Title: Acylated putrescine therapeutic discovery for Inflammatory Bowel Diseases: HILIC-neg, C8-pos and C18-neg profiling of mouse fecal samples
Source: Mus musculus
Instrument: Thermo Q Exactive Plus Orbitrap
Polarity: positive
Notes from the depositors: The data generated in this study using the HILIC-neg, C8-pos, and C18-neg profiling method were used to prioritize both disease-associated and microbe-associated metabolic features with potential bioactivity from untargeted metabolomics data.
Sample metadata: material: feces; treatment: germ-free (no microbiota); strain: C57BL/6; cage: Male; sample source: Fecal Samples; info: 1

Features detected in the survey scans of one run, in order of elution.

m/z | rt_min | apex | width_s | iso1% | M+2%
609.484 | 5.79 | 3.7e5 | 2 | 38 | -
379.263 | 5.79 | 3.4e5 | 2 | 25 | -
570.481 | 5.79 | 2.3e5 | 4 | 30 | -
523.361 | 5.79 | 1.9e5 | 3 | - | -
334.310 | 5.79 | 4.2e5 | 9 | - | -
403.213 | 5.79 | 3.7e5 | 3 | 21 | -
305.245 | 5.79 | 2.8e5 | 2 | - | -
596.433 | 5.79 | 1.9e5 | 6 | - | -
452.314 | 5.79 | 1.8e5 | 2 | - | -
389.197 | 5.80 | 9.7e5 | 3 | 23 | -
374.307 | 5.80 | 3.9e5 | 3 | 24 | -
367.216 | 5.80 | 3.4e5 | 4 | - | -
508.376 | 5.80 | 9.1e5 | 3 | 32 | -
381.231 | 5.80 | 7.7e5 | 3 | 21 | -
353.237 | 5.80 | 3.2e5 | 3 | 32 | -
395.214 | 5.80 | 3.2e5 | 3 | - | -
929.687 | 5.80 | 2.6e5 | 2 | 55 | -
631.465 | 5.80 | 2.3e5 | 2 | 40 | -
923.670 | 5.80 | 2.2e5 | 2 | - | -
430.332 | 5.81 | 8.4e5 | 4 | 36 | -
421.309 | 5.81 | 4.8e5 | 3 | - | -
719.561 | 5.81 | 3.5e5 | 4 | - | -
380.247 | 5.81 | 2.9e5 | 3 | - | -
372.347 | 5.81 | 2.1e5 | 6 | - | -
339.220 | 5.81 | 1.9e5 | 3 | - | -
329.005 | 5.81 | 1.8e5 | 24 | - | -
685.535 | 5.81 | 6.9e5 | 2 | 47 | -
406.297 | 5.81 | 6.1e5 | 3 | - | -
488.311 | 5.81 | 4.0e5 | 3 | - | -
605.763 | 5.82 | 2.1e5 | 2 | 66 | -
645.466 | 5.82 | 1.8e5 | 3 | - | -
513.303 | 5.82 | 4.2e5 | 2 | 29 | -
453.369 | 5.82 | 2.0e5 | 6 | - | -
679.518 | 5.82 | 9.5e5 | 2 | 45 | -
612.447 | 5.82 | 6.1e5 | 4 | - | -
508.348 | 5.82 | 5.7e5 | 3 | - | -
782.666 | 5.82 | 3.6e5 | 3 | - | -
714.606 | 5.82 | 3.2e5 | 2 | - | -
983.757 | 5.82 | 2.6e5 | 2 | - | -
386.316 | 5.82 | 2.5e5 | 1 | - | -
